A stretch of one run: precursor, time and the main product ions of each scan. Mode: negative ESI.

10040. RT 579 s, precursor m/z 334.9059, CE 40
strong (>30%): 115.9195 130.9426 218.1768
medium (5-30%): 83.1086 100.9323 294.9814 314.9869

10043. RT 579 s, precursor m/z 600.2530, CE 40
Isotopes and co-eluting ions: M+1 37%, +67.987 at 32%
strong (>30%): 218.2694 267.2331 464.2776
medium (5-30%): 61.9872 78.9578 152.9952 218.1680 224.2246 494.8190 532.2635 552.9407

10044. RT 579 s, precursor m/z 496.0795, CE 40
strong (>30%): 267.2330 268.2362
medium (5-30%): 78.9578 152.9947
weak (<5%): 227.0323

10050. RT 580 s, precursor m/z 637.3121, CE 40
strong (>30%): 78.9576 152.9943 267.2331
medium (5-30%): 60.9482 103.0262 152.8321 602.3733

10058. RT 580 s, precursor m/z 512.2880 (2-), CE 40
strong (>30%): 152.9947 267.2326
medium (5-30%): 78.9577 220.3330 253.2168 268.2379 512.2875 757.3489
weak (<5%): 151.0432 176.0085 255.1342 314.9780 507.5493 538.3540 763.4880

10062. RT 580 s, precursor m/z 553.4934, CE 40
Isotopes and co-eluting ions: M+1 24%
strong (>30%): 218.2166
medium (5-30%): 78.9574 152.9953 218.2421 250.1697 267.2322 384.2041

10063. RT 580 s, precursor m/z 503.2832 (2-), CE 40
strong (>30%): 267.2324
medium (5-30%): 73.6652 78.9579 104.4849 109.6092 152.9945 230.8320 288.7314 302.3824 303.4307 303.4659 435.2519 458.9008 503.2798 648.6325 694.3862 739.3416 906.7704

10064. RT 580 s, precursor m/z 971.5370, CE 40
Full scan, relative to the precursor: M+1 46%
strong (>30%): 78.9577 152.9948
medium (5-30%): 178.9424 227.2012 253.2166 267.2324 467.4626 520.2686 546.2891 694.7399 739.0115

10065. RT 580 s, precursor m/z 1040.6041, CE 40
strong (>30%): 78.9577 152.9949 217.8265 1040.6151
medium (5-30%): 100.0269 161.8246 267.2329 444.0459 690.6443 1008.5864

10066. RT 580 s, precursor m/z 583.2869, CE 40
strong (>30%): 146.9599 152.9949 174.9552 242.9425
medium (5-30%): 78.9578 96.9685 217.8114 217.8460 224.8444 267.2336 310.9313 583.2930
weak (<5%): 54.9029

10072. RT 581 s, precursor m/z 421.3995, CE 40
strong (>30%): 152.9948 253.2172
medium (5-30%): 78.9578 110.9839 167.0104 254.2201
weak (<5%): 96.9682 185.0213

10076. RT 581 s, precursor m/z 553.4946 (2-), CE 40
strong (>30%): 78.9581 152.9949 221.6577 221.6835 267.2333 495.2791
medium (5-30%): 78.5105 111.3161 147.1709 238.6105 269.0469 443.1603 528.1531 1072.4919

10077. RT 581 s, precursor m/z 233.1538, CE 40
strong (>30%): 233.1541
medium (5-30%): 63.9612 68.9154 108.1394 116.9943 117.1095 164.9257 224.8410

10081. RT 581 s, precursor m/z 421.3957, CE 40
strong (>30%): 152.9947 253.2172
medium (5-30%): 78.9578 110.9839 167.0103 254.2200
weak (<5%): 96.9684 185.0217

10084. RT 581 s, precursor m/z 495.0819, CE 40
strong (>30%): 267.2329
medium (5-30%): 78.9578 152.9947
weak (<5%): 227.0315

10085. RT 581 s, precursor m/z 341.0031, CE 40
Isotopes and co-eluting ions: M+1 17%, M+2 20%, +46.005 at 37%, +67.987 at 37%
strong (>30%): 216.9890 218.8254 218.8493 340.9994
medium (5-30%): 71.0633 97.9472 218.8828 236.9962 280.9870 300.9889 320.9957

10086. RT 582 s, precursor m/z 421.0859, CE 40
strong (>30%): 152.9948 253.2171
medium (5-30%): 78.9578 110.9840 167.0104
weak (<5%): 185.0213 254.2205

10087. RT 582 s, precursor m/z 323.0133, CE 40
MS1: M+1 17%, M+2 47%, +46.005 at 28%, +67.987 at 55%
strong (>30%): 198.9985 219.9282
medium (5-30%): 145.9084 178.9925

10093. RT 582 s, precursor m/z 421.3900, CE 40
strong (>30%): 152.9948 253.2171
medium (5-30%): 78.9578 110.9839 167.0104 254.2206
weak (<5%): 96.9682 185.0210

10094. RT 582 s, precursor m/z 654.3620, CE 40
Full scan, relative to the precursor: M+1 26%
strong (>30%): 152.9943 218.2657 295.2640 492.3121 654.3666
medium (5-30%): 74.0345 78.9578 116.9272 196.0369 301.2112 587.4354 646.0199

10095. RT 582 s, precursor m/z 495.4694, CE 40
strong (>30%): 267.2330
medium (5-30%): 78.9578 152.9947
weak (<5%): 227.0318 268.2361

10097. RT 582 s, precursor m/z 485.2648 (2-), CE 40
strong (>30%): 78.9580 152.9947 227.2011 253.2171 485.2717
medium (5-30%): 95.9606 210.0223 226.5869 255.2330 257.2391 303.4367 303.4702 393.0447 695.3533 722.7232 757.8715 903.1864

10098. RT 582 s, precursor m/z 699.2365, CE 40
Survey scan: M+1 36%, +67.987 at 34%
strong (>30%): 218.1113 218.1381 267.2339 495.2790
medium (5-30%): 67.9454 86.0551 112.9846 304.1225 338.9641 529.0913

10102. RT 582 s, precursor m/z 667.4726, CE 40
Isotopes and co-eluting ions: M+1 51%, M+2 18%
strong (>30%): 115.9194 130.9428
medium (5-30%): 100.9323
weak (<5%): 99.9242 116.9277 441.8675

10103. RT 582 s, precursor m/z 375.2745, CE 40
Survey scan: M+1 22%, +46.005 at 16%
strong (>30%): 102.9556
medium (5-30%): 90.0082 112.9840 170.9424 238.9305 371.1740

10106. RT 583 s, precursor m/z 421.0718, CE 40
strong (>30%): 78.9578 152.9948 253.2171
medium (5-30%): 110.9840 167.0103
weak (<5%): 96.9681 185.0218 253.2393 254.2209

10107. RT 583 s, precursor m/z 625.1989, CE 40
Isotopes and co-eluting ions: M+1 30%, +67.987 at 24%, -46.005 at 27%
strong (>30%): 218.2727 253.2168 421.2375
medium (5-30%): 63.0896 78.9579 89.0231 112.9845 114.9720 148.9568 152.9941 238.8611 424.8661 489.2185

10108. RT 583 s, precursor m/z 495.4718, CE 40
strong (>30%): 267.2330
medium (5-30%): 78.9578 152.9948
weak (<5%): 218.2690 227.0323 268.2360

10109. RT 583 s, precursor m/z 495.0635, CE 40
strong (>30%): 267.2329
medium (5-30%): 78.9578 152.9947
weak (<5%): 227.0320

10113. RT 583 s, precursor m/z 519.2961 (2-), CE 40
strong (>30%): 78.9579 152.9945 218.3496 267.2322 281.2480 519.2963
medium (5-30%): 100.7145 128.8242 134.0453 249.7640 253.2169 268.2365 295.2643 303.4385 314.9860 451.2671 472.3858 771.3644

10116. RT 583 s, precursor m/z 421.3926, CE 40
strong (>30%): 152.9948 253.2172
medium (5-30%): 78.9578 110.9840 167.0104 254.2205
weak (<5%): 96.9682 185.0212 218.2025 253.2399

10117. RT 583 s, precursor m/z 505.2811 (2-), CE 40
strong (>30%): 78.9578 152.9949 218.6977 253.2167 267.2321 505.2768
medium (5-30%): 112.7429 150.2866 153.0071 164.9263 276.9893

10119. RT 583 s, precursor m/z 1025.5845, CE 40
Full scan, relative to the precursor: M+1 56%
strong (>30%): 78.9578 152.9947 267.2327
medium (5-30%): 96.9683 220.8623 463.5542 560.2979 1025.5914
weak (<5%): 550.9910

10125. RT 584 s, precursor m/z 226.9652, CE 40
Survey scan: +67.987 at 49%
strong (>30%): 130.9824 158.9775
medium (5-30%): 70.9974 86.9925 102.9876 114.9873 142.9919 162.9976 221.8120
weak (<5%): 92.9946 106.9568 131.9844 159.1838 159.9784 178.9916 221.8372

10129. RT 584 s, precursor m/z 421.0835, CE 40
strong (>30%): 152.9947 253.2171
medium (5-30%): 78.9577 110.9839 167.0103
weak (<5%): 185.0207 254.2207

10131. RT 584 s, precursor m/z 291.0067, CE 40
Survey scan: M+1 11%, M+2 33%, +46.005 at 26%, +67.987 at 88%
strong (>30%): 111.9299 112.9845 166.9918 186.9988 204.9874 207.0043 250.9926 260.8642 271.0021

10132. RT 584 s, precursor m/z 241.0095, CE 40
strong (>30%): 104.9527 154.9916 200.9947 220.9836 224.8228 224.8451 225.0256 241.0124
medium (5-30%): 65.9136 94.1315 116.9251

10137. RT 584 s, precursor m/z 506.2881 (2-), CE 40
strong (>30%): 78.9577 152.9945 217.8953 255.2327 267.2326 506.2881
medium (5-30%): 140.0110 217.9220 227.2012 253.2162 254.2213 268.2366 279.2310 295.2623 303.4372 745.3468 757.3480 758.3614

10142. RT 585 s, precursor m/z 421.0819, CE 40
strong (>30%): 152.9947 253.2171
medium (5-30%): 78.9578 110.9840 167.0104
weak (<5%): 185.0212 254.2207

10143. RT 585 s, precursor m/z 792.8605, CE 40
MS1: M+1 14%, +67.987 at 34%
strong (>30%): 112.9844 316.9490
medium (5-30%): 61.8900 78.9576 115.0192 154.8608 224.8329 224.8551 248.9611 276.8506 285.8307 368.1203 384.9355 624.4689 628.4760

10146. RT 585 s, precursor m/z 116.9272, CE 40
strong (>30%): 116.9276
medium (5-30%): 99.9245
weak (<5%): 100.9246 101.9228

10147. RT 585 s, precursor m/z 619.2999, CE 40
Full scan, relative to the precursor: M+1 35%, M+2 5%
strong (>30%): 78.9577 152.9946 421.2353
medium (5-30%): 96.9685 218.0630 619.3007
weak (<5%): 171.0052 218.0376 255.2318 267.2330 421.3003 422.2384

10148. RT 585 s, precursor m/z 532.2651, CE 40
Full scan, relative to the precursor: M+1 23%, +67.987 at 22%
strong (>30%): 217.8349 267.2327 464.2776
medium (5-30%): 78.9575 152.9944 196.0372 227.2017 532.2680
weak (<5%): 62.0390 214.0132 285.1710 307.7323 512.1964

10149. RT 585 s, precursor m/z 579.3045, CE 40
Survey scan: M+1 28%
strong (>30%): 78.9578 102.9555 152.9948 267.2327 517.3075
medium (5-30%): 112.9844 184.8054 238.9308 268.2366 292.0681 306.9204 381.2047 535.3173 536.3061 543.3628

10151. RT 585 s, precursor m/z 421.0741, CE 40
strong (>30%): 253.2173
medium (5-30%): 78.9578 110.9842 152.9949 167.0106
weak (<5%): 185.0221 254.2202

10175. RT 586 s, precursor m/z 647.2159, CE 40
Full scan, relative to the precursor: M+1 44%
strong (>30%): 78.9578 217.9619 233.9626 307.9989 351.9887
medium (5-30%): 102.9555 110.9746 112.9842 152.9950 194.9138 208.9299 267.2339 268.2351 306.9202 326.0139 336.8797 531.2437 615.9499

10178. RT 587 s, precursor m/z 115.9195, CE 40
strong (>30%): 115.9196
medium (5-30%): 99.9245
weak (<5%): 100.9247

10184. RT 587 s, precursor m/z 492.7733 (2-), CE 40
strong (>30%): 267.2326
medium (5-30%): 78.9576 152.9945 217.9765 227.2008 268.2360 295.2637
weak (<5%): 253.2175 424.2475

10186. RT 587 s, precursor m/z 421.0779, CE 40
strong (>30%): 253.2172
medium (5-30%): 78.9578 110.9839 152.9947 167.0103
weak (<5%): 185.0212 254.2205

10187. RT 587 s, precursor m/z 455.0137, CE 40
strong (>30%): 78.9577 227.2009
medium (5-30%): 80.9621 96.9684 112.9844 125.9023 144.1815 152.9940 171.0048 183.9093 224.8471

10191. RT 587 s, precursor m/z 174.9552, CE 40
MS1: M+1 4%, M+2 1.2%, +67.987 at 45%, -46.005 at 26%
strong (>30%): 118.9650 146.9602
medium (5-30%): 160.9756 174.9551

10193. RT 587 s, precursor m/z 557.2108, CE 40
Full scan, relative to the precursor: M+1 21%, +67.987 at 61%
strong (>30%): 253.2174 421.2396
medium (5-30%): 59.9090 78.9579 110.8924 148.9551 152.9949 176.0402 319.1414 331.6674 366.1513 368.4331 478.0865 489.2219

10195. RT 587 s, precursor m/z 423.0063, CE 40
strong (>30%): 253.2168 254.2204
medium (5-30%): 78.9578 110.9841 152.9947 167.0104 255.2231
weak (<5%): 153.9978 168.0135 185.0209 227.2007

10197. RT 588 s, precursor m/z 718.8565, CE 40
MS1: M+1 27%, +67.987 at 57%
strong (>30%): 146.9600 174.9548 219.0739 219.1004 378.9181
medium (5-30%): 65.0782 122.0234 176.7817 242.9432 310.9300

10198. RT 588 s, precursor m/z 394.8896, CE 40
strong (>30%): 227.2011
medium (5-30%): 78.9578 167.0106
weak (<5%): 110.9837 185.0211 190.9279

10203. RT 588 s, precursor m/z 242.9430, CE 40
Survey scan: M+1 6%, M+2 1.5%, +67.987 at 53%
strong (>30%): 146.9600 174.9552
medium (5-30%): 118.9652
weak (<5%): 160.9758

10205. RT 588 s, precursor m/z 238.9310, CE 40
strong (>30%): 102.9555 223.0277
medium (5-30%): 74.9895 91.0206 217.8345 217.8618
weak (<5%): 94.8922 108.8510 110.0334 140.9985 142.0945 161.2014 218.9861

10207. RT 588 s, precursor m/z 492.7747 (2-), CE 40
strong (>30%): 267.2328 295.2640
medium (5-30%): 78.9578 152.9947 218.2167 227.2010 268.2358
weak (<5%): 224.0322 253.2164 296.2676 424.2495

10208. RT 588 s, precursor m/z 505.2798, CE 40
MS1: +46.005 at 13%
strong (>30%): 78.9579 152.9944 221.0698 253.2175 267.2328
medium (5-30%): 67.9344 78.0228 164.9264 177.0196 196.0376 399.1710 445.0025

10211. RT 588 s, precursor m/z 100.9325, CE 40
strong (>30%): 100.9323
medium (5-30%): 85.9997

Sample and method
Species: Edwardsiella tarda
Mass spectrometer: Agilent 6470A
Time: 5 h
Treatment: exogenous L-arginine
Material: Bacterial cells
Strain: ATCC 15947
Medium: M9 minimal medium
Sample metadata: sample source: Wild-type
Data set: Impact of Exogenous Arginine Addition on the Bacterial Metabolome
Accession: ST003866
